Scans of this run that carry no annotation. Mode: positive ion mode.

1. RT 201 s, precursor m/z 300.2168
msms = {109.062: 2, 119.083: 2, 123.079: 4, 123.118: 2, 132.079: 3, 139.111: 4, 147.117: 2, 181.084: 3, 184.053: 3, 187.037: 3, 188.048: 3, 189.046: 2, 199.040: 2, 202.065: 2, 212.045: 7, 213.057: 3, 215.033: 14, 229.050: 6, 229.136: 2, 230.056: 5, 235.096: 3, 240.040: 10, 241.049: 6, 255.066: 2, 257.044: 100, 258.050: 31, 259.056: 5, 268.036: 8, 269.043: 3, 271.061: 6, 272.066: 2, 273.075: 2, 284.064: 2, 285.041: 4, 286.047: 82, 287.052: 16}

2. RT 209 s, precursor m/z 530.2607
msms = {132.079: 1, 229.133: 7, 257.128: 10, 258.132: 2, 276.103: 10, 277.102: 2, 279.111: 3, 284.222: 1, 380.207: 6, 381.213: 1, 398.219: 100, 399.222: 25, 400.224: 4, 530.262: 9}

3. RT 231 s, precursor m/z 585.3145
msms = {120.013: 11, 123.080: 15, 130.049: 21, 137.059: 10, 139.110: 21, 150.053: 16, 179.066: 9, 179.105: 11, 197.079: 18, 200.040: 12, 209.079: 18, 213.087: 9, 217.081: 9, 232.168: 15, 237.111: 10, 241.078: 19, 251.128: 10, 259.094: 25, 260.163: 19, 267.124: 12, 282.169: 41, 293.080: 15, 294.152: 28, 295.152: 21, 301.137: 13, 304.153: 100, 305.156: 28, 307.148: 13, 309.091: 23, 311.146: 11, 322.168: 13, 368.130: 24, 381.188: 10, 552.238: 13, 583.251: 11, 583.298: 10}

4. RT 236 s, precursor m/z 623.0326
msms = {197.079: 4, 209.082: 4, 209.127: 10, 231.028: 13, 273.039: 6, 289.944: 4, 291.938: 4, 320.184: 4, 322.210: 8, 331.954: 11, 351.959: 7, 352.940: 4, 373.964: 4, 393.969: 15, 395.968: 4, 413.977: 9, 415.972: 9, 455.988: 11, 457.982: 4, 475.988: 12, 477.988: 29, 478.989: 5, 540.004: 74, 541.008: 9, 558.016: 29, 623.032: 100}

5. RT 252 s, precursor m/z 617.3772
msms = {97.065: 1, 123.081: 2, 137.055: 1, 186.074: 2, 190.047: 5, 193.083: 1, 195.099: 2, 197.077: 2, 208.057: 4, 255.118: 2, 262.180: 2, 267.120: 2, 275.168: 2, 280.192: 6, 298.201: 3, 302.173: 64, 303.176: 14, 304.177: 2, 318.165: 2, 319.198: 15, 320.184: 100, 321.135: 1, 321.187: 19, 322.197: 5, 323.119: 1, 323.147: 4, 323.185: 1, 331.953: 2, 393.964: 2, 413.978: 1, 415.973: 1, 455.991: 2, 475.995: 3, 477.988: 3, 540.005: 8, 558.017: 4}

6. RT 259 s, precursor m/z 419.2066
msms = {69.071: 3, 99.045: 3, 107.086: 5, 111.080: 3, 123.044: 3, 139.040: 7, 139.110: 8, 149.059: 3, 151.074: 5, 153.055: 14, 159.121: 3, 167.034: 8, 175.074: 14, 175.110: 4, 179.033: 4, 187.113: 4, 191.033: 4, 193.051: 7, 193.085: 37, 194.091: 6, 201.098: 3, 203.068: 4, 205.084: 3, 207.138: 3, 219.063: 7, 221.081: 100, 222.081: 12, 245.047: 3, 264.194: 3, 275.163: 11, 285.153: 3, 303.160: 21, 321.170: 5, 331.158: 16, 349.164: 28, 350.166: 6}

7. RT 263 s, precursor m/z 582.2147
msms = {86.022: 14, 123.042: 16, 124.075: 54, 127.110: 14, 139.112: 19, 156.009: 16, 173.110: 15, 174.090: 21, 175.122: 27, 181.083: 16, 181.121: 43, 186.110: 21, 190.087: 14, 198.148: 89, 199.150: 17, 209.078: 29, 215.119: 46, 216.122: 19, 221.080: 27, 231.112: 39, 238.055: 43, 243.103: 28, 302.117: 19, 303.100: 30, 306.205: 15, 341.151: 16, 366.077: 43, 367.063: 100, 368.071: 21, 369.060: 44, 369.215: 17, 391.063: 31, 393.058: 16, 408.089: 51, 410.088: 20, 435.194: 19}

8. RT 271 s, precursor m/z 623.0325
msms = {123.041: 5, 139.111: 6, 156.101: 11, 193.083: 4, 209.075: 4, 262.176: 4, 280.191: 6, 287.949: 4, 289.941: 6, 290.929: 3, 294.203: 4, 295.114: 6, 312.216: 9, 331.959: 10, 333.951: 4, 351.958: 7, 393.969: 18, 413.973: 8, 415.972: 8, 455.987: 15, 457.987: 4, 475.991: 13, 477.990: 35, 478.988: 3, 494.002: 3, 540.004: 82, 541.005: 6, 558.015: 21, 623.032: 100}

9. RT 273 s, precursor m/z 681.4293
msms = {119.085: 8, 121.061: 4, 123.040: 5, 135.081: 5, 137.055: 9, 139.076: 4, 139.112: 4, 151.075: 4, 169.087: 4, 195.100: 7, 197.079: 4, 209.081: 5, 221.085: 4, 223.096: 5, 237.108: 4, 255.123: 4, 267.122: 5, 269.257: 5, 280.190: 10, 302.175: 4, 303.155: 4, 312.216: 4, 323.141: 4, 325.164: 5, 332.190: 4, 335.222: 6, 351.142: 4, 351.175: 4, 352.210: 100, 353.214: 19, 379.171: 4, 437.192: 56, 438.193: 14, 439.198: 4, 458.217: 7, 627.217: 4}

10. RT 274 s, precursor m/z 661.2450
msms = {123.041: 30, 123.079: 13, 137.056: 22, 168.065: 11, 179.067: 16, 179.103: 10, 181.078: 18, 193.083: 8, 195.098: 14, 197.080: 8, 209.080: 21, 211.014: 8, 253.105: 10, 255.121: 13, 262.180: 27, 280.194: 21, 293.133: 9, 299.165: 8, 302.174: 100, 303.177: 25, 379.208: 14, 381.147: 11, 381.189: 26, 382.191: 9, 383.168: 27, 383.200: 18, 385.186: 17, 613.222: 23, 614.233: 11, 615.219: 20, 625.224: 82, 626.228: 33, 627.223: 65, 628.227: 14, 629.220: 12, 659.336: 8}

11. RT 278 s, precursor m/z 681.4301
msms = {97.064: 2, 121.100: 3, 123.042: 2, 123.081: 3, 137.057: 5, 139.112: 4, 156.098: 2, 181.083: 3, 207.062: 2, 209.078: 4, 211.090: 3, 223.095: 2, 237.107: 3, 237.187: 2, 253.102: 2, 255.123: 2, 262.086: 4, 262.181: 2, 263.160: 2, 278.176: 3, 280.190: 6, 281.181: 2, 283.186: 2, 294.203: 2, 315.121: 3, 332.129: 8, 350.140: 100, 351.145: 20, 352.140: 6, 352.209: 80, 353.213: 18, 367.173: 2, 370.216: 2, 381.184: 3, 383.171: 2, 679.457: 2}

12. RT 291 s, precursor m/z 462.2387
msms = {97.063: 14, 123.042: 11, 123.078: 11, 138.062: 11, 139.112: 17, 153.087: 13, 184.070: 11, 198.090: 11, 212.105: 48, 213.113: 32, 214.123: 27, 240.103: 23, 241.063: 24, 255.118: 16, 259.068: 28, 267.155: 11, 269.129: 31, 279.114: 12, 281.176: 80, 282.183: 12, 297.125: 23, 309.127: 55, 310.119: 100, 311.120: 25, 327.135: 52, 328.138: 18, 338.114: 30, 366.181: 15, 376.165: 15, 378.182: 39, 394.177: 48, 395.180: 12, 406.177: 19, 445.125: 14, 459.279: 12, 462.232: 16}

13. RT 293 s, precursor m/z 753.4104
msms = {139.111: 34, 140.115: 5, 260.164: 7, 262.180: 13, 268.129: 6, 292.138: 8, 294.111: 10, 294.152: 12, 300.102: 20, 302.113: 9, 302.176: 6, 326.079: 21, 328.096: 15, 406.234: 22, 420.194: 8, 423.169: 24, 438.205: 20, 439.208: 11, 440.221: 23, 443.205: 10, 449.148: 8, 561.275: 86, 562.279: 29, 563.275: 8, 579.285: 24, 580.291: 6, 587.255: 17, 588.256: 6, 699.384: 22, 700.382: 10, 717.391: 100, 718.393: 44, 719.396: 15, 735.403: 23, 736.403: 10, 753.413: 32}

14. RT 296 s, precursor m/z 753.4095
msms = {139.111: 26, 260.164: 9, 262.180: 19, 279.203: 6, 280.187: 7, 292.140: 7, 294.109: 10, 294.151: 12, 296.188: 6, 300.100: 15, 301.107: 7, 302.116: 11, 326.079: 14, 328.096: 16, 406.234: 22, 407.237: 6, 420.193: 13, 423.170: 18, 438.206: 17, 439.206: 6, 440.221: 25, 449.146: 7, 561.275: 73, 562.276: 20, 563.278: 9, 579.286: 21, 580.281: 9, 587.258: 16, 699.381: 31, 700.384: 11, 717.391: 100, 718.393: 44, 719.394: 17, 735.403: 28, 736.406: 11, 753.413: 32}

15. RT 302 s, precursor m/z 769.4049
msms = {139.111: 38, 262.182: 22, 279.161: 20, 280.190: 87, 281.196: 19, 292.140: 23, 294.151: 57, 298.089: 29, 298.203: 41, 302.173: 32, 303.208: 33, 321.218: 86, 352.187: 39, 404.216: 27, 419.165: 19, 421.162: 19, 422.228: 94, 436.189: 25, 437.189: 24, 438.201: 41, 439.198: 29, 454.200: 22, 454.234: 21, 456.218: 28, 559.258: 100, 560.260: 31, 575.286: 31, 577.273: 55, 697.360: 25, 698.364: 20, 715.377: 70, 716.377: 29, 731.405: 59, 733.386: 83, 734.389: 41, 751.396: 33}

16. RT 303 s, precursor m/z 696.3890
msms = {139.110: 23, 168.064: 10, 193.096: 19, 211.107: 23, 225.068: 9, 237.088: 10, 243.079: 11, 255.097: 21, 262.180: 14, 280.191: 8, 289.086: 10, 292.138: 13, 294.152: 56, 295.154: 10, 305.222: 83, 306.226: 17, 312.162: 12, 349.212: 88, 350.215: 16, 366.148: 22, 381.183: 17, 383.199: 26, 504.252: 74, 505.256: 23, 506.257: 8, 522.264: 15, 523.263: 8, 540.273: 9, 642.358: 29, 643.360: 11, 660.368: 100, 661.371: 42, 662.373: 16, 678.378: 42, 679.382: 15, 696.390: 34}

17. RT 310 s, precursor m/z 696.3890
msms = {123.040: 13, 123.079: 9, 137.058: 8, 139.111: 23, 181.085: 8, 195.101: 7, 198.149: 7, 209.081: 7, 243.080: 51, 244.079: 13, 255.120: 7, 262.180: 7, 263.161: 9, 269.059: 33, 278.172: 6, 279.155: 6, 280.190: 24, 281.173: 22, 287.069: 42, 295.151: 6, 298.202: 8, 335.179: 10, 347.199: 7, 364.156: 18, 365.157: 10, 369.189: 8, 379.172: 9, 381.185: 100, 382.181: 30, 383.179: 9, 399.195: 31, 523.243: 27, 524.252: 10, 661.353: 14, 679.368: 14, 680.364: 7}

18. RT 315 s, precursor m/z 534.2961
msms = {123.039: 3, 123.078: 3, 136.076: 4, 139.111: 14, 150.055: 26, 150.090: 7, 151.058: 2, 164.107: 4, 168.065: 51, 169.067: 6, 180.102: 13, 192.102: 6, 193.118: 3, 201.163: 6, 202.167: 2, 220.171: 4, 221.081: 2, 236.165: 3, 244.169: 14, 245.172: 3, 255.112: 13, 256.117: 3, 262.180: 100, 263.182: 21, 264.195: 3, 277.105: 2, 280.190: 28, 281.189: 5, 303.180: 3, 320.187: 2, 337.161: 3, 376.167: 3, 378.180: 6, 379.110: 2, 516.285: 4, 517.329: 3}

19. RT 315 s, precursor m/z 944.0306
msms = {123.040: 5, 181.084: 4, 195.099: 5, 199.107: 15, 261.121: 4, 263.139: 100, 264.142: 17, 265.143: 3, 311.148: 3, 318.180: 8, 325.165: 3, 327.202: 4, 346.176: 46, 347.185: 6, 360.192: 16, 397.245: 13, 443.225: 4, 445.244: 65, 446.249: 21, 468.278: 6, 502.271: 4, 539.315: 10, 542.299: 12, 543.308: 3, 601.337: 7, 638.389: 27, 639.389: 10, 640.395: 4, 671.376: 3, 686.393: 4, 756.435: 9, 841.482: 9, 842.499: 5, 912.512: 6, 913.528: 5, 942.461: 3}

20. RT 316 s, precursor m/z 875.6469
msms = {109.098: 9, 123.041: 5, 139.110: 16, 194.153: 11, 267.147: 7, 274.216: 38, 275.221: 8, 343.274: 12, 354.279: 6, 372.291: 5, 457.317: 9, 515.358: 7, 533.370: 54, 534.374: 15, 595.420: 14, 596.422: 5, 601.400: 5, 613.434: 100, 614.435: 36, 615.438: 9, 619.406: 12, 620.410: 5, 631.443: 86, 632.448: 46, 633.450: 10, 693.495: 25, 694.501: 6, 711.507: 70, 712.510: 36, 713.513: 7, 729.516: 16, 730.525: 10, 839.629: 9, 840.629: 7, 857.637: 6, 875.645: 23}

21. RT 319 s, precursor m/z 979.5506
msms = {199.107: 13, 231.149: 10, 259.144: 9, 261.123: 7, 312.191: 5, 318.181: 10, 327.202: 4, 334.176: 100, 335.180: 19, 346.176: 50, 347.178: 8, 360.191: 43, 361.195: 9, 397.245: 13, 445.245: 79, 446.247: 19, 447.250: 4, 457.245: 10, 468.282: 5, 516.282: 25, 517.285: 7, 539.319: 13, 542.297: 35, 543.302: 12, 601.336: 9, 638.388: 36, 639.391: 14, 686.388: 5, 756.431: 13, 757.433: 6, 841.484: 22, 842.484: 9, 875.467: 8, 876.471: 4, 912.522: 9, 913.524: 5}

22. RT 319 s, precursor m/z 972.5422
msms = {97.064: 8, 123.040: 11, 181.082: 8, 195.096: 11, 199.108: 26, 231.149: 16, 237.105: 10, 252.133: 7, 261.123: 15, 262.180: 7, 280.190: 21, 281.192: 10, 298.203: 8, 312.192: 8, 318.180: 20, 334.175: 85, 346.177: 76, 347.184: 8, 360.191: 43, 397.244: 16, 445.245: 100, 446.252: 14, 457.245: 18, 459.268: 8, 468.289: 7, 516.287: 24, 517.232: 7, 517.285: 10, 539.326: 11, 542.298: 49, 543.286: 11, 624.377: 13, 638.386: 40, 756.425: 15, 841.483: 15, 842.490: 7}

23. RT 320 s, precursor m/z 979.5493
msms = {84.080: 4, 120.080: 5, 199.107: 17, 231.149: 12, 259.144: 9, 261.124: 9, 312.192: 5, 318.182: 10, 327.203: 4, 334.176: 100, 335.180: 17, 346.176: 53, 347.179: 9, 360.192: 44, 361.195: 11, 397.245: 16, 445.245: 86, 446.247: 21, 447.249: 4, 457.244: 9, 468.281: 7, 516.282: 23, 517.285: 7, 539.319: 15, 540.323: 4, 542.298: 31, 543.300: 10, 601.336: 8, 638.387: 37, 639.390: 14, 756.429: 11, 757.434: 5, 841.483: 18, 842.485: 9, 875.467: 6, 912.523: 8}

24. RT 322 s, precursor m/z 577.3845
msms = {97.065: 2, 111.116: 2, 123.042: 3, 126.092: 2, 137.095: 3, 139.111: 5, 152.070: 6, 153.052: 2, 168.064: 4, 186.075: 5, 199.132: 3, 207.100: 5, 208.133: 3, 225.112: 8, 236.166: 2, 250.179: 2, 260.163: 4, 262.179: 10, 263.177: 3, 264.195: 16, 265.199: 2, 268.189: 2, 278.175: 7, 279.157: 3, 279.231: 2, 280.192: 18, 281.193: 4, 282.174: 6, 296.185: 100, 297.189: 20, 298.199: 6, 398.302: 2, 424.284: 2, 442.298: 6, 560.390: 2, 577.385: 2}

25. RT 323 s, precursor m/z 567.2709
msms = {123.043: 6, 123.079: 14, 137.058: 7, 139.112: 29, 152.069: 8, 168.066: 9, 169.084: 5, 177.087: 6, 179.105: 5, 181.084: 6, 193.083: 8, 195.097: 5, 200.089: 8, 209.079: 9, 223.092: 6, 237.112: 7, 251.123: 7, 262.179: 11, 264.195: 10, 280.193: 8, 286.071: 14, 287.077: 11, 288.086: 100, 289.090: 18, 294.207: 7, 295.112: 6, 295.153: 6, 309.160: 6, 408.186: 9, 411.157: 35, 412.158: 9, 419.125: 7, 426.186: 7, 437.132: 9, 549.263: 14, 550.262: 9}

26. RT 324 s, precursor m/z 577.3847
msms = {70.065: 1, 72.081: 2, 111.116: 2, 139.111: 5, 152.070: 5, 168.065: 2, 179.105: 1, 181.122: 1, 186.077: 1, 199.132: 4, 207.101: 4, 208.132: 2, 225.111: 7, 250.180: 2, 260.165: 2, 261.146: 2, 262.181: 2, 264.196: 16, 265.199: 3, 278.174: 7, 279.160: 2, 280.191: 3, 282.170: 2, 282.203: 1, 286.180: 1, 296.186: 100, 297.189: 18, 298.192: 3, 364.321: 1, 398.305: 2, 424.285: 2, 442.294: 3, 443.293: 1}

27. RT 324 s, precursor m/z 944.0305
msms = {84.081: 5, 120.080: 3, 199.107: 12, 261.124: 3, 277.154: 100, 278.157: 15, 312.191: 3, 313.189: 3, 318.181: 8, 346.176: 33, 347.180: 8, 360.192: 17, 361.196: 7, 397.243: 9, 398.245: 3, 445.244: 57, 446.248: 15, 447.250: 3, 457.244: 6, 459.261: 8, 460.263: 3, 468.282: 5, 539.318: 9, 540.321: 4, 542.297: 19, 543.297: 5, 587.320: 5, 624.371: 26, 625.373: 8, 672.371: 4, 756.427: 8, 757.436: 4, 841.480: 11, 842.485: 9, 912.521: 7, 913.519: 4}

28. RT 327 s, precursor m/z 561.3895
msms = {123.040: 4, 139.111: 14, 150.054: 13, 150.092: 4, 152.070: 33, 168.065: 27, 180.101: 13, 192.099: 5, 234.184: 5, 236.200: 6, 244.170: 7, 255.116: 4, 262.180: 100, 263.183: 19, 264.195: 90, 265.198: 17, 280.191: 30, 281.193: 9, 282.203: 9, 412.318: 7, 413.243: 5, 422.305: 4, 428.318: 4, 430.331: 7, 432.311: 5, 440.317: 9, 441.319: 4, 454.367: 9, 458.325: 6, 482.363: 14, 483.367: 4, 500.373: 61, 501.379: 20, 518.386: 5, 525.372: 4, 561.392: 5}

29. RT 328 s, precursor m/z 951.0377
msms = {84.080: 5, 120.080: 3, 199.107: 14, 261.124: 4, 277.154: 100, 278.157: 17, 279.159: 3, 318.181: 10, 327.201: 5, 346.176: 45, 347.180: 8, 360.191: 21, 397.245: 14, 398.248: 3, 445.244: 56, 446.249: 19, 447.251: 3, 457.244: 4, 459.260: 8, 460.265: 4, 468.275: 4, 502.269: 4, 539.314: 11, 542.297: 13, 543.301: 4, 601.337: 6, 602.346: 3, 638.387: 31, 639.388: 11, 640.391: 3, 653.362: 5, 686.391: 3, 756.429: 8, 841.484: 14, 842.482: 6, 912.526: 5}

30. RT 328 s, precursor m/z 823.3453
msms = {121.062: 5, 123.042: 7, 123.079: 10, 124.073: 7, 137.094: 4, 139.112: 7, 150.052: 5, 168.065: 19, 169.069: 3, 180.105: 8, 181.081: 3, 197.079: 4, 201.165: 4, 209.079: 5, 221.082: 10, 223.091: 4, 234.185: 4, 244.169: 5, 255.119: 5, 262.179: 100, 263.184: 16, 264.192: 4, 265.106: 5, 279.208: 8, 280.190: 25, 282.207: 4, 283.191: 8, 309.165: 3, 324.292: 14, 369.159: 4, 380.002: 4, 439.225: 4, 455.216: 3, 478.132: 6, 483.240: 4, 496.138: 5}

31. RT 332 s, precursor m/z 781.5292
msms = {113.057: 6, 123.042: 7, 123.081: 14, 137.096: 7, 179.066: 5, 179.108: 9, 181.085: 7, 193.084: 12, 197.074: 6, 209.080: 7, 253.103: 7, 255.118: 7, 262.180: 15, 264.195: 9, 280.188: 13, 282.206: 23, 295.156: 5, 298.201: 27, 299.202: 6, 303.152: 6, 304.190: 7, 311.145: 5, 329.155: 5, 335.145: 7, 335.179: 5, 337.164: 8, 339.135: 5, 341.267: 8, 415.190: 6, 419.198: 6, 523.286: 6, 761.432: 6, 762.439: 6, 779.445: 7, 779.494: 6, 781.527: 100}

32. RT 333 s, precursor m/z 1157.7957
msms = {126.091: 3, 139.111: 1, 152.070: 1, 168.066: 1, 168.101: 3, 186.076: 2, 238.179: 1, 262.180: 9, 263.182: 2, 264.195: 18, 265.200: 2, 280.191: 69, 281.194: 11, 282.206: 65, 283.210: 11, 284.212: 1, 298.201: 100, 299.205: 17, 300.206: 2, 303.177: 1, 304.191: 1, 385.249: 1, 387.265: 2, 500.373: 2, 508.344: 2, 525.370: 7, 526.362: 3, 543.380: 11, 544.382: 5, 561.391: 13, 562.393: 5, 563.397: 1, 579.402: 38, 580.405: 13, 581.407: 2, 583.370: 1}

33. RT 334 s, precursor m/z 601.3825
msms = {89.060: 4, 99.044: 4, 123.041: 5, 123.079: 8, 133.085: 7, 137.056: 4, 137.097: 6, 139.075: 7, 152.071: 5, 153.078: 5, 163.111: 3, 169.084: 3, 181.086: 4, 193.086: 3, 197.077: 6, 208.059: 5, 209.080: 5, 237.113: 4, 239.127: 3, 251.132: 3, 253.140: 5, 255.120: 6, 262.178: 8, 295.152: 4, 297.165: 3, 302.173: 64, 303.179: 13, 304.188: 43, 305.194: 11, 311.146: 4, 320.183: 100, 321.187: 20, 329.162: 6, 341.157: 4, 369.155: 4, 599.374: 4}

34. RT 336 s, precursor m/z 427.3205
msms = {69.069: 57, 83.085: 41, 93.070: 41, 95.085: 46, 105.069: 49, 107.084: 47, 109.064: 53, 109.100: 50, 119.085: 52, 121.101: 53, 125.133: 31, 129.068: 29, 131.085: 46, 133.101: 59, 135.082: 25, 135.116: 35, 137.095: 42, 143.086: 40, 145.102: 50, 147.080: 91, 147.116: 81, 149.095: 28, 157.101: 60, 159.079: 57, 159.117: 66, 161.095: 25, 161.131: 31, 163.112: 26, 165.090: 100, 173.131: 31, 175.111: 77, 267.174: 29, 285.185: 85, 303.197: 29, 409.309: 60, 427.321: 90}

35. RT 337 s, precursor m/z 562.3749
msms = {124.075: 6, 126.091: 2, 139.111: 25, 140.114: 3, 150.054: 5, 151.062: 6, 152.070: 41, 153.073: 4, 168.065: 12, 169.069: 3, 170.079: 2, 180.101: 7, 192.101: 22, 193.121: 3, 220.169: 3, 235.168: 2, 236.199: 7, 238.216: 4, 244.169: 4, 246.185: 4, 262.180: 38, 263.185: 19, 264.196: 100, 265.198: 17, 280.191: 13, 281.175: 14, 282.206: 25, 283.208: 7, 388.252: 2, 446.328: 3, 474.321: 3, 500.374: 5, 526.353: 9, 527.351: 3, 543.380: 3, 544.367: 4}

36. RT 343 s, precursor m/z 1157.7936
msms = {126.090: 2, 168.063: 2, 168.104: 3, 195.100: 3, 262.180: 13, 264.195: 20, 265.198: 4, 271.114: 2, 280.190: 76, 281.195: 15, 282.206: 68, 283.113: 2, 283.208: 11, 285.131: 2, 298.201: 100, 299.206: 14, 300.206: 4, 303.181: 2, 346.235: 3, 387.260: 2, 405.272: 4, 500.372: 3, 525.366: 6, 526.354: 4, 543.380: 11, 544.379: 7, 559.381: 2, 561.390: 20, 562.391: 8, 563.399: 3, 577.375: 3, 579.398: 40, 580.405: 14, 581.412: 3, 583.369: 3, 601.380: 5}

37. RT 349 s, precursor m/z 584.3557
msms = {116.052: 3, 123.041: 3, 123.079: 3, 137.057: 4, 146.054: 2, 147.064: 3, 174.052: 2, 179.104: 3, 181.084: 2, 184.169: 13, 185.173: 3, 198.025: 4, 209.075: 4, 214.082: 2, 223.096: 2, 237.107: 2, 258.183: 8, 286.180: 3, 288.156: 4, 295.146: 2, 302.173: 6, 303.159: 26, 304.188: 100, 305.191: 22, 306.196: 3, 311.142: 2, 313.164: 3, 323.147: 3, 329.159: 2, 341.158: 2, 566.348: 4, 567.341: 2, 581.321: 3, 582.335: 2, 582.557: 16, 584.355: 21}

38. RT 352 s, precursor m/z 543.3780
msms = {123.039: 2, 123.079: 2, 139.076: 2, 139.112: 3, 151.072: 2, 181.085: 3, 193.085: 2, 197.077: 2, 210.186: 12, 211.186: 2, 232.130: 3, 264.195: 3, 266.146: 2, 297.137: 2, 321.184: 5, 322.185: 7, 323.191: 2, 340.196: 2, 351.176: 2, 387.269: 2, 395.248: 2, 396.261: 3, 407.241: 100, 408.244: 24, 409.242: 2, 440.309: 2, 482.307: 2, 483.323: 2, 487.280: 2, 500.375: 2, 507.363: 5, 508.361: 2, 525.370: 33, 526.371: 10, 527.376: 3, 541.310: 2}

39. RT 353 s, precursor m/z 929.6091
msms = {123.042: 5, 123.078: 2, 137.058: 2, 165.090: 1, 177.087: 1, 181.083: 3, 193.084: 2, 197.077: 2, 209.078: 1, 221.080: 2, 223.097: 2, 249.151: 1, 255.122: 2, 267.114: 1, 269.135: 2, 280.191: 2, 282.171: 3, 291.155: 1, 295.115: 1, 409.221: 2, 473.235: 2, 474.283: 52, 475.207: 2, 475.286: 17, 475.340: 1, 476.298: 100, 477.234: 2, 477.300: 26, 478.303: 5, 479.286: 2, 481.241: 2, 483.255: 2, 486.324: 2, 511.251: 2, 543.340: 6, 559.358: 1}

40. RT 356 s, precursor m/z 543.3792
msms = {139.111: 9, 150.091: 4, 178.086: 4, 204.065: 2, 210.185: 100, 211.188: 14, 246.185: 3, 248.201: 2, 264.196: 10, 265.199: 2, 280.190: 5, 288.195: 2, 316.192: 6, 334.201: 14, 335.204: 4, 346.202: 5, 386.233: 2, 387.230: 2, 388.245: 3, 395.269: 4, 403.297: 2, 412.321: 4, 413.279: 7, 414.290: 3, 430.333: 5, 431.292: 5, 432.293: 2, 440.317: 4, 454.368: 4, 458.325: 2, 482.365: 4, 483.363: 3, 500.374: 13, 501.376: 5, 526.359: 2, 543.380: 15}

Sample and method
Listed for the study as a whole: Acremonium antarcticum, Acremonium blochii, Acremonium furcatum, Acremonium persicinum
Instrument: impact HD
Preparation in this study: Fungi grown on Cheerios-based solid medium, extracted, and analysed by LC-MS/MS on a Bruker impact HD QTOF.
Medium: Cheerios-based medium
Material: fungal culture extract
Title: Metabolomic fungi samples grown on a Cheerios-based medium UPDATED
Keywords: Metabolomic, fungi, Microbes, Cheerios
